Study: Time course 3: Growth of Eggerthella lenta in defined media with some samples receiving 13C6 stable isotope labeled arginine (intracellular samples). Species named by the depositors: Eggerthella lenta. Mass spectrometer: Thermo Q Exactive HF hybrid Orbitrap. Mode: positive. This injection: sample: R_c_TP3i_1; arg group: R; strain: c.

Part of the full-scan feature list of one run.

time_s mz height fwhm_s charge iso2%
183 438.3791 4.3e4 25 - -
183 218.0911 4.2e4 15 - -
183 97.9726 3.6e4 8 - -
184 318.2641 5.3e4 12 - -
184 140.9667 4.8e4 9 - -
184 148.0983 3.6e4 10 - -
185 214.1485 2.8e5 7 - -
185 103.0867 2.7e5 6 - -
185 153.1024 9.5e4 7 - -
185 91.0503 8.2e4 18 - -
185 109.0762 7.6e4 5 - -
185 219.0484 5.9e4 12 - -
185 171.1129 5.6e4 26 - -
185 599.3903 5.6e4 5 - -
185 200.0743 4.8e4 52 - -
185 154.0977 4.7e4 6 - -
185 168.1135 4.7e4 7 - -
185 115.0949 4.5e4 86 - -
185 127.1231 3.9e4 9 - -
185 494.8123 3.6e4 11 - -
185 126.1027 1.1e5 4 - -
186 300.1991 1.3e5 8 2 -
186 183.0303 5.9e4 17 - -
186 141.1024 5.2e4 16 - -
186 90.5071 4.2e4 12 - -
186 119.0817 1.2e5 13 - -
186 98.0137 4.3e4 3 - -
186 241.2280 4.0e4 6 - -
186 99.9691 3.8e4 3 - -
187 99.0137 6.6e4 3 - -
187 84.0445 4.4e4 61 - -
189 272.1856 4.9e4 4 - -
189 214.0300 2.4e5 5 - -
190 158.0242 9.9e4 14 - -
190 215.1050 8.8e4 6 - -
191 240.2329 9.0e4 7 - -
191 198.1959 7.2e4 3 - -
191 141.9908 6.1e4 9 - -
191 223.0543 5.4e4 40 - -
191 228.0083 4.7e4 13 - -
191 135.1018 3.6e4 6 - -
191 132.0658 3.6e4 7 - -
191 214.0548 6.7e4 18 - -
191 112.0870 4.2e4 21 - -
192 74.0852 7.5e4 15 - -
192 214.1192 6.9e4 11 - -
192 140.9665 4.8e4 7 - -
192 197.1674 8.4e4 8 - -
192 99.0138 5.4e4 7 - -
193 198.1769 2.6e5 15 - -
193 155.1180 9.6e4 83 - -
193 404.3009 5.5e4 9 - -
193 363.7900 4.7e4 14 - -
193 238.2274 4.6e4 17 - -
193 99.9481 3.8e4 13 - -
193 187.1442 3.5e5 6 1 -
193 214.1469 2.9e5 14 1 -
193 215.1051 9.2e4 5 - -
193 170.0965 9.0e4 90 - -
193 196.1521 6.8e4 12 - -
193 277.8603 4.3e4 11 - -
193 438.3790 4.2e4 9 - -
193 304.9017 3.8e4 7 - -
193 99.9692 3.8e4 7 - -
193 434.8218 3.7e4 18 - -
193 320.8843 3.6e4 8 - -
195 110.0602 4.0e4 49 - -
195 197.1680 9.5e4 15 - -
195 214.9776 9.3e4 12 - -
195 437.7966 4.0e4 25 - -
196 176.0741 1.1e5 18 - -
196 198.1956 8.4e4 6 - -
196 214.0326 2.8e5 12 - -
196 196.1615 2.3e5 35 - -
196 184.9895 7.3e4 4 - -
196 196.1207 7.1e4 12 - -
196 160.1333 6.4e4 7 - -
196 99.9689 5.4e4 3 - -
196 182.9409 5.1e4 7 - -
196 175.1192 4.7e4 39 - -
196 213.9738 3.9e4 23 - -
197 208.1542 1.7e5 18 - -
197 343.2120 3.8e4 11 - -
197 139.9926 3.6e4 7 - -
198 183.9849 1.1e5 13 - -
198 96.9611 1.1e5 12 - -
198 220.1182 8.1e4 6 - -
198 151.0966 5.0e4 45 - -
198 99.9691 4.4e4 3 - -
198 336.3112 4.2e4 10 - -
198 105.0700 4.1e4 42 - -
198 273.2536 3.8e4 8 - -
199 60.0446 5.5e5 61 - -
199 112.9559 1.6e5 34 - -
199 164.1072 5.9e4 69 - -
199 355.8767 5.2e4 12 - -
199 228.0083 3.8e4 7 - -
199 183.0320 5.5e4 4 - -
199 214.1263 5.0e4 5 - -
199 371.3159 4.6e4 32 - -
199 152.0476 3.9e4 9 - -
200 127.0868 9.0e4 25 - -
200 218.0913 4.5e4 12 - -
200 215.0350 3.6e4 9 - -
201 214.1225 5.5e4 11 - -
201 214.1334 4.9e4 7 - -
201 234.1152 4.5e4 29 - -
201 482.8611 3.7e4 5 - -
202 214.0382 4.9e4 5 - -
202 377.9573 4.8e4 6 - -
202 462.1472 3.8e4 38 - -
202 170.0814 1.0e5 15 - -
202 196.2183 5.3e4 10 - -
203 237.0061 2.5e5 7 - -
203 214.1500 2.2e5 13 - -
203 214.0673 2.0e5 5 - -
203 215.1054 9.2e4 5 - -
203 149.0235 4.2e4 3 - -
203 230.2477 4.2e4 10 - -
203 146.0966 4.0e4 31 - -
203 196.1519 5.1e4 8 - -
203 258.8861 5.0e4 6 - -
203 167.0897 4.9e4 13 - -
203 99.9692 4.1e4 7 - -
204 144.9755 6.9e4 15 - -
204 196.1183 6.7e4 18 - -
205 184.9895 8.2e4 7 - -
205 99.0138 7.3e4 4 - -
205 184.1814 4.6e4 26 - -
205 142.1592 4.6e4 11 - -
205 359.2365 4.0e4 4 - -
205 407.8233 3.9e4 27 - -
205 96.9610 1.1e5 4 - -
205 141.9274 6.5e4 22 - -
205 93.0404 3.6e4 24 - -
206 214.2047 4.8e4 34 - -
206 109.0225 3.8e4 3 - -
207 200.1643 1.0e5 20 - -
207 182.9978 7.9e4 20 - -
207 181.1700 4.5e4 52 - -
207 198.1769 2.5e5 5 - -
207 196.1524 8.0e4 29 - -
207 182.9692 6.0e4 9 - -
207 214.2106 5.1e4 14 - -
207 219.0482 4.7e4 40 - -
208 214.0705 2.9e5 7 - -
209 144.9786 1.5e5 3 - -
209 213.2074 5.6e4 2 - -
209 246.2429 4.2e4 5 - -
209 304.9022 3.8e4 5 - -
209 320.8844 3.8e4 15 - -
210 273.2536 4.1e4 13 - -
210 214.1092 3.0e5 4 - -
210 300.1991 2.7e5 6 2 -
210 196.1871 7.7e4 25 - -
210 599.3904 5.4e4 7 - -
210 404.8166 5.0e4 11 - -
210 223.0544 4.9e4 23 - -
210 215.1514 3.9e4 4 - -
211 318.2277 6.1e4 8 - -
211 241.2282 4.5e4 12 - -
211 238.1234 4.4e4 8 - -
211 198.1956 8.6e4 25 - -
211 228.0082 4.6e4 9 - -
211 244.8669 4.6e4 34 - -
211 343.2121 4.2e4 13 - -
212 214.0588 7.7e4 20 - -
212 214.1260 6.4e4 6 - -
212 140.1435 5.8e4 15 - -
212 218.0912 4.3e4 15 - -
212 238.2276 3.6e4 5 - -
213 74.0848 6.6e4 18 - -
213 214.0672 2.5e5 8 - -
213 74.0940 1.6e5 9 - -
213 97.9651 4.3e4 16 - -
213 135.1018 3.7e4 14 - -
214 158.0243 9.9e4 8 - -
214 144.9754 6.1e4 4 - -
214 371.3159 3.7e4 14 - -
214 214.1437 1.5e5 4 - -
214 76.0394 6.4e4 5 - -
214 140.9668 5.5e4 25 - -
215 96.9610 9.4e4 14 - -
215 106.0499 4.2e4 11 - -
215 431.8237 4.1e4 11 - -
215 210.1849 4.1e4 12 - -
215 88.0216 3.9e4 6 - -
216 99.0137 7.4e4 3 - -
216 141.9530 1.7e5 12 - -
217 196.1796 2.0e5 11 - -
217 214.1157 1.4e5 21 - -
217 196.1560 1.1e5 11 - -
217 183.0014 5.7e4 21 - -
217 233.1218 5.5e4 14 - -
217 437.7967 4.4e4 16 - -
218 142.0039 1.5e5 13 - -
218 230.2476 4.6e4 13 - -
218 156.1385 3.8e5 8 1 -
218 214.0341 2.5e5 4 - -
219 214.1121 2.5e5 5 - -
